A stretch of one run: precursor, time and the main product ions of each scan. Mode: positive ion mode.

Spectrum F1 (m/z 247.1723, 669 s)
66.0341 14
83.0582 24
107.0598 14
124.0857 100
125.0912 6
148.0786 4
165.1120 10

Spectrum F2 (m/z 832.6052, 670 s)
146.9814 23
184.0721 19
647.5034 22
649.5223 78
650.5193 50
771.4866 18
773.5078 100
774.5109 29
775.5317 15
830.5592 28

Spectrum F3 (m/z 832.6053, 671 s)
86.0966 20
146.9806 47
184.0721 40
627.5365 15
647.5156 19
649.5168 99
650.5194 34
771.4991 18
773.5056 100
774.5082 37

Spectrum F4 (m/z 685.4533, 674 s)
683.3568 100

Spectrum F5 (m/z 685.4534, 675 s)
685.4356 100

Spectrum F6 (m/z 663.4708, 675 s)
383.1414 9
439.2008 37
440.2071 7
495.2651 100
496.2680 46
551.3257 94
552.3297 39
607.3901 48
608.3942 20
609.3937 8

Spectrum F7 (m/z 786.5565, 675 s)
122.0957 29
124.0854 83
125.0882 9
184.0723 100
551.3248 13
552.3350 10
607.3923 24
663.4523 24
723.4816 8
782.5547 14

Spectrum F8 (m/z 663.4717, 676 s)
439.2040 25
440.2052 7
495.2652 100
496.2693 26
497.2702 7
551.3286 52
552.3315 24
553.3329 5
607.3882 28
608.3941 14

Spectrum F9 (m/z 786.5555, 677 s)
122.0954 45
124.0858 95
184.0719 100
495.2676 13
551.3317 21
607.3926 36
608.3928 13
663.4555 41
664.4565 18
782.5677 13

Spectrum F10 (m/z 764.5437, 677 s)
101.0698 100
184.0708 73
185.0760 13
186.0762 8
237.1078 5
537.2614 5
623.5022 6
664.3298 7
685.4376 5
761.5847 14

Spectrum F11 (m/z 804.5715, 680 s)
86.0952 8
123.0440 6
184.0718 100
621.4835 17
622.4841 8
625.5103 11
745.4695 6
746.4838 7
749.5032 12
804.5673 18

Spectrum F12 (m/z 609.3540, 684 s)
90.9747 44
123.0410 68
177.1683 41
293.1391 60
311.1364 44
323.1421 48
328.2221 44
479.3015 49
606.3596 42
607.3225 100

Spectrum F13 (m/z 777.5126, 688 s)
86.0955 19
146.9812 62
575.5027 28
576.5020 14
597.4855 86
598.4896 28
641.5150 11
721.4783 100
722.4800 34
723.4792 9

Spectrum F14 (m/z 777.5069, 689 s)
86.0953 8
146.9811 71
184.0713 12
575.5065 34
576.5090 12
597.4832 80
598.4860 18
599.4899 8
721.4776 100
722.4791 25

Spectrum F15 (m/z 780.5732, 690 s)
86.0953 21
146.9803 100
184.0722 20
575.5014 38
576.5149 11
597.4848 100
598.4891 41
721.4804 94
722.4841 51
723.4887 14

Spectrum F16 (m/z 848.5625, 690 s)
146.9808 7
226.9459 4
597.4841 9
598.4883 9
721.4742 27
722.4772 13
723.4959 7
780.5534 100
781.5493 50
782.5552 15

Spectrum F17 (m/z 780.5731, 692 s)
86.0947 19
146.9806 80
184.0712 14
575.5040 31
576.5007 9
597.4843 100
598.4879 42
721.4775 80
722.4794 36
723.4839 8

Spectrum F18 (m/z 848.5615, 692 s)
146.9792 9
597.4834 10
721.4770 38
722.4840 13
723.4782 5
780.5479 100
781.5551 56
782.5522 16
783.5655 5
848.5499 7

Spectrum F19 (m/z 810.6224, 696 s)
86.0952 4
146.9805 6
184.0724 100
185.0770 9
625.5125 6
626.5258 3
670.6045 3
749.5089 3
751.5350 3
808.5861 18

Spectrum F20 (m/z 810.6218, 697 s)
86.0959 3
146.9803 4
184.0724 100
185.0739 8
625.5230 5
626.5126 3
627.5493 3
670.6112 2
749.5175 6
808.5836 13

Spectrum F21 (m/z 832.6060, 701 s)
86.0942 15
146.9769 27
184.0734 11
627.5369 11
649.5118 72
650.5173 40
773.5078 100
774.5154 37
775.5154 9
830.5743 15

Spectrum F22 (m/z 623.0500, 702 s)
90.9739 26
236.2332 50
250.2509 23
264.2652 99
282.2801 28
475.9913 25
477.9882 22
540.0078 100
558.0168 38
621.4011 31

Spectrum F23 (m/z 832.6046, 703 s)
146.9795 35
627.5281 18
647.4911 14
649.5148 100
650.5200 58
651.5217 15
773.5058 79
774.5059 44
775.5069 12
830.5546 12

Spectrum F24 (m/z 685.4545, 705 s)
181.0791 65
197.0775 62
209.0807 60
295.1545 60
337.1834 62
683.6276 100

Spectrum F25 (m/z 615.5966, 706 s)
107.9668 74
181.0872 47
197.0753 61
211.0927 48
265.1053 48
295.1484 70
613.3367 100
613.4697 50
613.5556 88

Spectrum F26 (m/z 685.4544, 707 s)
107.9636 76
683.3372 76
683.4691 100
683.5948 77

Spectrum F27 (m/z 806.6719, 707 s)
86.0976 4
184.0709 100
185.0747 7
264.2701 5
623.4918 4
625.5132 10
626.5396 6
672.6254 7
747.4958 5
749.5051 7

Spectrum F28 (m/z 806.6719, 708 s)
146.9803 14
184.0717 100
621.4840 5
625.5145 6
670.6161 7
672.6271 10
745.4800 5
746.4936 4
749.5128 5
804.5374 5

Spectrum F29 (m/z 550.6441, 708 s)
123.0375 100
181.0821 88
205.0822 66
233.0733 92
237.1053 92
266.2833 82
293.1320 94
298.3464 98
491.2544 70
547.3431 71

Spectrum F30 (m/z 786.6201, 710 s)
124.0845 7
146.9789 20
184.0724 100
185.0749 9
264.2712 11
598.4871 7
599.4957 19
723.4789 14
782.5568 18
783.5549 12

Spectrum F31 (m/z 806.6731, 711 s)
146.9799 10
184.0720 100
185.0770 11
621.4832 5
623.5218 5
625.5113 8
672.6237 5
745.4613 5
749.5004 7
804.5483 10

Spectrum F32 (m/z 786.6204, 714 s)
124.0865 6
146.9799 22
184.0724 100
185.0765 8
599.5047 10
600.4905 5
723.4802 12
724.4926 7
782.5611 24
783.5626 9

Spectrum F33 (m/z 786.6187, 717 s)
146.9773 10
184.0720 100
185.0755 9
577.5066 7
599.4908 13
723.4875 15
731.4933 8
782.5567 26
783.5728 10
784.5585 9

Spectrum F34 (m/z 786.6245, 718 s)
146.9815 15
184.0721 100
185.0792 7
598.4859 9
599.4954 15
723.4946 8
724.4896 11
782.5603 19
783.5668 14
784.5681 8

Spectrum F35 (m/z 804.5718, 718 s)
86.0961 8
146.9787 25
184.0727 100
226.9501 6
621.4941 6
625.5163 10
745.4728 12
746.4794 9
750.5328 8
773.5197 7

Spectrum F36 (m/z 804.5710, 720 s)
146.9808 17
184.0712 100
621.4906 17
625.5183 11
745.4725 11
746.4914 8
747.4899 7
749.5099 15
780.5558 9
801.4194 9

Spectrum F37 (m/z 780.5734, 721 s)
86.0955 18
146.9807 100
184.0723 17
575.5020 41
576.5055 10
597.4855 99
598.4903 43
599.4917 10
721.4781 86
722.4819 39

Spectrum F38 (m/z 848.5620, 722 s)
146.9814 6
575.5090 3
597.4842 12
598.4965 4
721.4825 27
722.4814 7
723.4896 3
780.5524 100
781.5550 47
782.5563 12

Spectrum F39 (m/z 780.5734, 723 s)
86.0955 18
146.9802 100
184.0724 19
575.5035 34
576.5060 14
597.4857 100
598.4896 38
721.4781 90
722.4814 44
723.4877 13

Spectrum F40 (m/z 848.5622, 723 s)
146.9794 9
575.4982 4
597.4855 12
598.4924 7
721.4790 31
722.4830 10
780.5505 100
781.5543 53
782.5583 10
783.5599 4

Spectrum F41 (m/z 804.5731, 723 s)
146.9799 20
184.0723 100
621.4957 6
625.5250 10
745.4956 7
746.4841 9
747.4901 6
749.5125 9
750.5191 5
780.5443 7

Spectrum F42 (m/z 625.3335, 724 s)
413.9774 4
455.9956 2
477.9882 6
540.0049 12
541.0065 4
542.0120 3
622.0274 100
623.0309 24
623.3265 4

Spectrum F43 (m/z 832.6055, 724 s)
86.0948 19
146.9805 49
627.5353 17
649.5170 96
650.5220 40
651.5243 11
773.5107 100
774.5145 47
775.5248 16
780.5457 15

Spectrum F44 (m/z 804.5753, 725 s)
146.9816 10
184.0713 100
603.5298 5
621.4850 8
623.5015 5
625.5130 7
745.4792 9
746.4778 5
749.5041 9
780.5522 6

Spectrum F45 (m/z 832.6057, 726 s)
86.0948 13
146.9808 32
627.5341 12
649.5142 89
650.5237 38
651.5221 10
773.5101 100
774.5145 42
775.5271 12
780.5477 11

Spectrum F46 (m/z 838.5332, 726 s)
146.9803 13
184.0726 23
651.5237 14
721.4758 21
775.5163 9
776.5910 9
780.5499 100
781.5576 38
834.5901 19
835.5954 10

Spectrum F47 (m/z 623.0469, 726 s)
211.0853 7
352.9525 8
393.9704 13
413.9820 12
415.9698 9
455.9828 13
475.9948 13
477.9894 27
540.0082 100
558.0120 28

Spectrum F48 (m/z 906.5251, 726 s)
146.9825 7
597.4884 10
721.4727 19
722.4844 10
780.5521 100
781.5514 44
782.5552 20
832.5869 8
833.5787 9
834.5856 13

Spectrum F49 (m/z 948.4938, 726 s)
721.4782 14
723.4880 7
780.5488 100
781.5580 42
782.5532 16
783.5802 5
808.5945 8
809.5753 9
832.5730 8
833.5872 7

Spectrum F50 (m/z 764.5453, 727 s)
86.0944 4
124.9977 5
184.0717 100
185.0744 27
186.0751 14
623.5052 17
624.5053 8
625.5051 4
760.5744 5
761.5828 6

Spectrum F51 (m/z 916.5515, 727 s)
597.4853 5
721.4788 18
722.4839 5
723.5002 3
780.5530 100
781.5556 35
782.5603 7
832.5892 6
848.5385 5
849.5446 3

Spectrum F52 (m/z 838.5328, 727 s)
146.9809 33
184.0714 70
651.5229 32
721.4772 50
775.5160 29
780.5531 100
781.5565 62
834.5881 40
835.6682 38
836.6682 30

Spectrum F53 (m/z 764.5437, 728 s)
124.9980 3
164.0066 4
184.0718 100
185.0758 19
186.0771 15
623.5043 29
624.5038 10
625.5169 5
760.5767 7
761.5861 8

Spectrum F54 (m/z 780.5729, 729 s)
86.0958 16
146.9804 74
184.0723 33
575.5034 31
576.5080 11
597.4857 87
598.4891 37
721.4786 100
722.4828 49
723.4850 13

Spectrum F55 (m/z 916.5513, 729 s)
283.0189 5
597.4797 4
721.4810 16
722.4836 11
723.4854 4
780.5521 100
781.5558 51
782.5594 16
783.5647 4
848.5345 5

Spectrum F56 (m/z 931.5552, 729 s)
286.9905 100
287.9902 7
304.9987 10
627.5305 4
724.5494 5
780.5478 21
781.5524 10
782.5557 7
832.6001 5
929.5101 19

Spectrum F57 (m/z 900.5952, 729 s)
286.9895 10
773.5116 25
774.5156 9
780.5526 13
830.5677 8
832.5854 100
833.5855 57
834.5947 18
835.6017 7
835.6702 9

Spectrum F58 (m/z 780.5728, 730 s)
86.0957 18
146.9806 89
184.0719 16
575.5035 35
576.5068 14
597.4852 100
598.4880 40
721.4777 96
722.4815 42
723.4851 12

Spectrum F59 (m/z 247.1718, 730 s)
66.0341 3
83.0595 5
107.0592 10
124.0855 100
125.0883 7
148.0858 22
165.1115 5

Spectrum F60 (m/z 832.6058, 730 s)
146.9803 30
184.0717 11
627.5371 11
649.5160 82
650.5205 39
651.5247 11
773.5089 100
774.5165 41
775.5176 10
830.5638 11

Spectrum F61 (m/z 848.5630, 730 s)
146.9811 9
597.4864 15
598.4921 5
721.4775 26
722.4839 12
723.4941 3
780.5524 100
781.5558 47
782.5574 15
783.5661 3

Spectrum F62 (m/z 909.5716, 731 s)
226.9505 49
283.0174 100
362.9259 47
430.9139 79
498.9008 31
566.8876 21
627.5344 16
649.5162 21
780.5571 57
781.5476 18

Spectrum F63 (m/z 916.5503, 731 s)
226.9496 3
597.4848 6
598.4847 3
721.4743 16
722.4819 7
780.5511 100
781.5563 46
782.5581 14
848.5412 5
849.5432 3

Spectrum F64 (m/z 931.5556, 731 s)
226.9498 75
286.9903 100
287.9897 17
362.9235 17
430.9133 14
597.4869 13
780.5494 95
781.5594 23
782.5560 18
929.5078 13

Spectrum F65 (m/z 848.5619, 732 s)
146.9809 9
575.4990 4
597.4879 15
598.4929 6
721.4792 34
722.4823 10
723.4857 4
780.5524 100
781.5555 56
782.5610 13

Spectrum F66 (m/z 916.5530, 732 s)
226.9499 4
597.4826 5
598.4961 3
721.4783 12
722.4810 8
723.4830 3
780.5507 100
781.5554 46
782.5618 15
848.5400 5

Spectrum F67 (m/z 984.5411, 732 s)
226.9480 7
597.4839 6
721.4835 7
722.4888 6
780.5526 100
781.5552 40
782.5627 8
833.5812 7
848.5449 13
849.5510 7

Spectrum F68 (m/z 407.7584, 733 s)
86.0954 86
124.9984 62
163.0146 56
181.0262 53
184.0723 100
185.0095 65
189.0037 73
239.0552 53
334.1657 43
337.1671 66

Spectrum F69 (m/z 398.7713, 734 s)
86.0959 14
124.9973 7
163.0142 11
295.1935 8
313.2059 8
319.1942 81
320.1969 22
331.2139 6
337.2035 100
338.2066 19

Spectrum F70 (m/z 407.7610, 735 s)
86.0952 19
125.0001 13
163.0159 39
184.0727 17
214.9169 17
333.1547 18
335.1645 100
336.1679 15
337.1714 14
351.1607 17

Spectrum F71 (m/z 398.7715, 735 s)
86.0953 17
124.9997 6
163.0139 11
181.0249 5
295.1923 7
313.2061 6
319.1928 72
320.1958 14
337.2036 100
338.2081 19

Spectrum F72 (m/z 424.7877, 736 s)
86.0946 11
163.0131 6
214.9178 12
250.9362 6
337.2091 10
343.1929 100
344.1959 26
345.2079 7
361.2064 23
380.8910 6

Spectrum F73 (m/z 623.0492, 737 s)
214.9155 9
289.9407 14
393.9709 16
415.9719 12
455.9865 15
475.9921 17
477.9873 24
540.0054 100
541.0027 8
558.0141 29

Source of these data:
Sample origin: Homo sapiens
Acquired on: maXis
Material: blood serum
Clinical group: inflammatory bowel disease
Project: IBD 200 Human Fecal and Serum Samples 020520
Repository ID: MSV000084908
